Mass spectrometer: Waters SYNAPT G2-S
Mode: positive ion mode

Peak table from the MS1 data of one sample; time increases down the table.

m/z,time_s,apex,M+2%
776.289,644,4.4e3,-
736.476,644,4.2e3,-
738.066,644,4.1e3,-
733.455,644,4.0e3,-
721.466,644,3.7e3,-
728.871,644,3.5e3,-
714.278,644,3.4e3,-
700.040,644,3.4e3,-
702.102,644,3.0e3,-
653.405,649,6.7e3,-
762.976,649,3.7e3,-
770.490,652,6.0e3,-
690.448,652,5.5e3,-
684.427,652,4.7e3,-
819.517,652,3.8e3,-
722.959,652,3.6e3,-
836.528,652,3.5e3,-
694.764,652,3.4e3,-
787.896,652,3.4e3,-
709.274,652,3.3e3,-
753.464,657,4.9e3,-
749.466,657,3.8e3,-
743.630,657,3.7e3,-
734.457,657,3.5e3,-
701.935,657,3.5e3,-
770.290,657,3.1e3,-
790.697,657,3.1e3,-
799.505,661,4.7e3,-
707.455,661,3.7e3,-
757.687,661,3.3e3,-
644.408,661,3.2e3,-
801.507,661,3.2e3,-
702.848,661,3.1e3,-
740.461,661,3.0e3,-
676.429,666,4.3e3,-
667.417,666,3.8e3,-
687.589,666,3.8e3,-
748.468,666,3.6e3,-
798.516,666,3.6e3,-
789.504,666,3.3e3,-
